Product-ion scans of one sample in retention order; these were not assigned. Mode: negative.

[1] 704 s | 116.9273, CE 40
116.928  1000
99.925  167
100.925  32

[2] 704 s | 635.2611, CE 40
78.958  1000
152.995  726
174.955  634
218.095  633
171.006  436
146.960  351
304.913  332
164.926  256
635.262  255
294.885  151
306.915  89
407.219  83
253.218  80
136.931  63
214.188  58
436.874  55
148.956  53
118.965  51
96.967  50
139.904  48
146.064  47

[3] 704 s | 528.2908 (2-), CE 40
267.233  1000
152.994  359
220.187  251
78.958  191
528.291  189
460.797  139
789.359  118
174.955  117
268.237  102
330.840  90
146.960  88
302.845  58
200.880  52
635.356  51
329.993  51
539.429  50
369.498  49
76.213  49
304.914  49
206.829  46
379.855  45
98.991  44

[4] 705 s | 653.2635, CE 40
328.995  1000
78.958  481
174.955  469
180.921  380
136.931  376
304.914  322
146.960  242
164.926  179
224.847  159
310.985  153
254.959  140
607.260  133
434.872  118
236.947  116
68.928  113
308.950  107
414.291  105
95.955  97
152.993  93

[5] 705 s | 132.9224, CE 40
115.920  1000
132.922  115
116.919  82
117.917  57
100.932  44

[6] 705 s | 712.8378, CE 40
174.955  1000
304.914  812
146.960  529
220.926  257
372.902  228
440.889  158
220.900  98
78.958  72
313.020  72
214.134  66
111.028  64
291.683  58
260.145  54

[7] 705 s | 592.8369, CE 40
279.233  1000
152.995  607
174.955  410
78.958  358
146.960  201
296.267  199
524.306  176
280.237  125
304.914  116
415.224  114
320.886  86
295.263  79
242.944  59
281.246  43
96.968  39
461.250  35
431.294  32
94.003  27
73.953  24

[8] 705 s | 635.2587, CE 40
78.958  1000
152.995  621
174.955  615
171.006  372
146.960  325
304.913  306
635.263  247
220.043  158
164.926  157
407.219  143
220.016  143
436.876  118
294.885  96
136.932  81
306.914  74
253.217  65
362.872  63
434.872  63
472.106  59
214.247  52
393.869  52
158.977  49

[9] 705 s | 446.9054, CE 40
174.955  1000
146.960  476
242.943  424
310.932  85
118.965  45
224.010  29
136.908  26
223.988  25
310.857  23

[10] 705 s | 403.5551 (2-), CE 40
78.958  1000
267.233  503
134.046  328
218.806  151
403.557  142
158.924  106
152.995  93
728.155  83
174.956  83
96.968  78
218.833  68
382.552  67
336.029  63
146.960  54
130.943  51
381.090  47
115.919  46
339.078  45
211.001  43
174.978  37
272.955  34
288.938  28

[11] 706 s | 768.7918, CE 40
174.955  1000
304.913  585
146.960  462
564.829  299
434.873  194
118.965  63
631.626  37
225.108  29
101.910  28
61.085  26

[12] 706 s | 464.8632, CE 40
267.233  1000
78.958  119
268.236  84
196.037  66
115.920  44
140.011  34
260.901  34
174.955  27
219.872  23
130.943  22
219.845  22
248.902  20

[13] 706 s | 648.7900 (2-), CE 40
174.955  1000
152.995  959
304.913  500
434.871  470
171.005  406
146.960  364
217.601  206
267.233  144
421.235  95
217.648  72
118.965  59
308.904  59
512.829  58
224.852  58
397.191  49
96.968  47
217.566  45
1256.647  44
158.454  41
218.260  41
534.208  40
164.926  39

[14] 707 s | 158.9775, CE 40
130.983  1000
102.987  387
86.993  165
114.988  78
70.998  76
99.925  69
158.977  63
131.983  42
115.919  38
144.998  25

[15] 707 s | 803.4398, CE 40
803.440  1000
267.233  641
78.958  634
174.955  485
167.010  409
164.926  390
146.960  348
110.984  296
255.233  242
304.912  200
519.207  185
714.078  177
397.194  172
194.937  157
485.452  144
470.544  143
85.963  133
475.491  131
137.149  124
117.999  119

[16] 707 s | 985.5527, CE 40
152.995  1000
78.958  718
985.550  276
267.233  242
227.201  207
520.271  154
560.302  140
221.091  138
174.955  120
146.960  103
304.914  48
96.968  47
321.336  43
178.795  33

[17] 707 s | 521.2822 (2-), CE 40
174.956  1000
267.233  729
304.914  704
152.995  612
146.960  569
253.216  450
452.865  376
332.856  314
78.958  311
462.813  271
521.287  252
218.109  229
115.920  212
390.862  176
112.985  168
378.860  122
360.849  121
218.146  117
424.870  109
410.855  97
330.840  96
264.901  95

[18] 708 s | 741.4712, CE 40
267.233  1000
673.483  320
255.232  298
219.054  222
174.955  126
78.958  94
110.984  66
146.960  50
304.914  49
268.236  39
741.477  38
438.496  36
115.920  34
224.916  33
167.010  32
604.787  31

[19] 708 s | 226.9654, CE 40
158.977  1000
130.982  944
114.987  205
219.146  176
102.988  139
86.992  99
70.998  77
150.914  58
159.978  55
142.992  54
110.975  43
162.998  31
206.986  29
131.984  25
222.056  23
92.994  23

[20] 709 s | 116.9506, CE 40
99.925  1000
100.925  205
116.948  82

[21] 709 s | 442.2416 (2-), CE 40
174.955  1000
305.918  727
146.960  587
175.959  521
304.913  378
152.995  228
306.915  173
267.234  149
253.217  146
147.964  125
78.958  97
118.965  77
176.960  65
303.459  52
695.450  48
407.011  46
148.841  42
76.860  42
67.587  38

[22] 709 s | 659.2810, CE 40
253.217  1000
295.264  522
523.305  431
255.233  295
174.955  250
78.958  237
152.995  204
304.914  128
146.960  112
223.137  108
380.166  59
175.198  56
178.948  53
268.812  52
371.172  52
133.044  51
122.956  45
108.877  44

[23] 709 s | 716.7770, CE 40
174.955  1000
146.960  680
434.871  597
304.913  398
209.221  86
632.995  85
408.142  85
148.956  85
117.890  79
152.995  75

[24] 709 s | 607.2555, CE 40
328.996  1000
78.958  689
180.921  479
278.915  471
136.931  380
164.926  340
148.955  286
174.955  274
538.832  272
310.985  271
408.869  228
146.960  217
217.748  200
254.959  183
282.990  172
152.994  162
236.947  147
250.920  143
120.961  137
415.192  117
162.946  103
222.924  68

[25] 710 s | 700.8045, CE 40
174.955  1000
146.960  521
304.914  521
434.870  273
564.832  261
78.958  39
118.966  31
496.865  29
295.262  26
152.994  24

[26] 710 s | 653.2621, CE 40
328.996  1000
180.921  636
78.958  576
136.931  385
218.914  303
164.926  284
174.955  236
236.948  190
310.985  178
282.990  158
607.260  149
254.958  148
146.960  129
304.916  127
415.193  100
162.947  78
561.252  68
431.188  60
226.964  47
152.926  39

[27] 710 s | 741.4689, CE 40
267.233  1000
673.481  315
255.234  259
174.955  110
78.958  109
110.984  69
224.851  65
146.960  51
538.304  49
633.000  45
688.588  43
251.746  41
256.289  40
607.567  40
221.038  39
328.999  38
95.928  37
287.714  35
83.884  35
125.095  33

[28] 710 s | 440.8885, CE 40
174.955  1000
304.914  978
146.960  662
118.965  71
160.976  27
221.046  23

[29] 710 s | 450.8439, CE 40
253.217  1000
174.955  778
304.914  682
146.960  569
282.251  187
78.958  147
152.995  80
118.965  73
254.221  50
281.248  43
196.038  42
178.948  37
314.862  33
140.011  29
163.813  27
253.248  25
184.106  25

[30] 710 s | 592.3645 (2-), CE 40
279.233  1000
524.307  762
152.995  722
296.267  650
174.955  453
295.264  276
146.960  167
304.914  155
219.050  104
280.236  95
219.077  82
415.226  81
267.234  64
153.999  56
320.887  56
242.944  55
461.248  55
592.368  43
905.501  42
227.032  42
525.315  39
171.005  36

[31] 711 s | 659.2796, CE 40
253.217  1000
295.263  400
255.233  395
523.307  363
152.995  206
174.955  201
78.958  200
146.960  146
304.911  129
110.984  78
278.916  71
571.893  66
298.318  64
224.849  62
296.265  60
461.094  58
423.250  54
80.032  52
120.937  47

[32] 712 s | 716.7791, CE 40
174.955  1000
146.960  552
434.870  537
304.914  396
221.215  281
221.189  150
373.679  79
78.958  79
53.021  76
110.974  75

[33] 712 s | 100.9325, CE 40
100.933  1000
86.000  52
83.930  7

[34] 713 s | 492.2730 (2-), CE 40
267.233  1000
227.201  696
492.270  695
152.995  501
164.926  385
78.958  268
295.265  263
294.884  248
174.955  210
424.845  167
136.931  126
224.120  115
288.937  103
278.914  101
424.249  98
146.960  95
367.994  59
757.339  58
100.356  58
174.484  57
392.629  57
109.583  54

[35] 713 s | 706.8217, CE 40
174.955  1000
434.872  598
146.960  493
304.914  463
219.772  189
502.862  85
291.261  28
50.074  27

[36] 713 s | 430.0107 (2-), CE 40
78.958  1000
164.926  652
294.886  460
174.955  355
220.392  321
152.994  239
304.914  215
136.931  182
146.961  149
227.200  104
694.411  78
267.232  77

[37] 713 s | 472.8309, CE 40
218.203  1000
200.881  331
174.956  207
146.938  186
146.960  181
268.867  172
102.947  167
336.857  151
190.928  142
78.958  140
152.993  109
137.988  95
344.058  93
94.885  84
65.937  84
59.995  82
120.007  80
52.015  76
61.059  75

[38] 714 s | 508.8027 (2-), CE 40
304.914  1000
174.955  986
146.960  462
227.201  126
372.902  115
267.233  114
152.995  71
78.958  47
164.926  29
218.178  29
118.965  23
294.885  22

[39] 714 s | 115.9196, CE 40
115.920  1000
99.925  357
100.925  14

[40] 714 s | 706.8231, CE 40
174.955  1000
434.871  627
146.960  498
304.914  491
502.862  154
164.926  58
249.771  42
564.395  40
118.965  38
354.673  35

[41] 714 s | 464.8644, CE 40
267.233  1000
296.267  356
78.958  133
295.264  98
268.237  89
196.038  71
218.195  57
115.919  44
260.903  38
140.010  38
218.221  25

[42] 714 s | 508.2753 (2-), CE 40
174.955  1000
304.914  970
146.960  438
267.233  173
227.202  152
372.900  99
152.995  82
221.409  68
78.958  67
508.280  48
304.954  36
164.926  29
294.888  27
160.975  22
196.238  21
787.780  20

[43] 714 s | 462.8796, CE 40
295.264  1000
174.955  49
267.233  33
78.958  31
146.960  26
146.937  25
110.984  23
227.201  22

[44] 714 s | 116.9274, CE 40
116.928  1000
99.925  177
100.925  28

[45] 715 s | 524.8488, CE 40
296.267  1000
152.995  397
295.264  365
78.958  251
174.955  240
146.960  138
304.913  79
320.886  69
227.031  47
297.270  45
153.998  45
227.200  28
267.231  28
171.005  27
242.944  24

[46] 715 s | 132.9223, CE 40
115.920  1000
132.922  104
116.919  75
100.932  59
117.917  52

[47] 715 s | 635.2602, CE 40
78.958  1000
152.995  670
171.006  417
635.258  301
217.929  271
174.955  198
407.222  196
304.913  107
146.960  100
96.969  84
253.217  79
164.927  79
294.887  54
436.878  39
227.033  31
449.402  26
426.258  26
136.932  24

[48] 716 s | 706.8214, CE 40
174.955  1000
434.872  673
146.960  551
304.914  498
502.859  124
164.926  78
193.786  51

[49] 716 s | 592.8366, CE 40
279.233  1000
174.955  884
152.995  602
78.958  487
146.960  393
304.914  318
524.308  210
547.236  203
164.926  155
415.224  144
320.887  123
280.235  104
268.973  99
242.942  89
61.987  84
110.973  84
388.271  78
137.026  77
400.451  76
550.434  75
66.002  72
206.043  70

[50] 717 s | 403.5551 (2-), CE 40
78.958  1000
267.233  557
134.046  293
218.997  257
174.955  246
130.943  203
146.960  180
200.880  159
115.920  144
158.924  139
96.968  127
172.885  113
224.851  108
403.557  100
334.845  99
225.013  88
152.995  84
161.775  83
171.204  81
74.485  79
239.791  79
66.958  79

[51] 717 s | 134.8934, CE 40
134.894  1000
99.924  44
117.917  16

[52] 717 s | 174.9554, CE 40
146.960  1000
118.965  333
174.955  129
160.976  40

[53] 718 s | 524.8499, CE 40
296.268  1000
174.955  646
152.995  404
146.960  367
78.958  343
295.263  315
304.915  185
320.887  125
320.810  96
110.975  92
267.233  79
227.203  73
200.879  68
64.035  53
96.969  52
61.987  48
153.932  47

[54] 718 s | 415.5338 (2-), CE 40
78.958  1000
278.914  878
154.897  511
148.957  378
284.857  315
218.889  237
164.926  198
250.920  178
347.824  172
174.955  165
222.926  138
126.902  125
146.960  119
120.961  114
284.810  104
224.838  101
110.975  96
256.817  82
421.545  78
249.623  78
353.748  73
647.818  71

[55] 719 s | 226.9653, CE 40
158.978  1000
130.982  870
110.974  561
162.998  260
190.852  229
99.924  227
142.992  201
158.892  194
118.899  186
102.988  160
150.914  150
92.994  137
86.993  136
114.988  125
191.918  122
70.998  103
116.927  98
130.896  91
177.902  79
78.958  65
100.925  61
140.994  59

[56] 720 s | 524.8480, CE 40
174.955  1000
296.267  746
218.868  625
146.960  450
152.995  323
304.914  292
78.958  267
320.886  214
295.264  134
388.799  130
320.810  120
242.942  118
190.851  115
110.975  92
115.919  90
225.965  86
388.864  81
309.353  75
227.200  74
321.904  74
333.060  72

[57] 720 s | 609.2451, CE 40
78.958  1000
152.995  640
171.005  342
609.240  277
381.205  110
227.201  91
174.955  79
61.987  73
164.925  70
96.968  69
171.032  59
57.968  49
125.878  47
146.962  47
88.921  45

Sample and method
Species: Edwardsiella tarda
Acquired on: Agilent 6470A
Run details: strain: ATCC 15947; material: Bacterial cells; time: 5 h; treatment: exogenous L-arginine; medium: M9 minimal medium; sample source: Wild-type
Data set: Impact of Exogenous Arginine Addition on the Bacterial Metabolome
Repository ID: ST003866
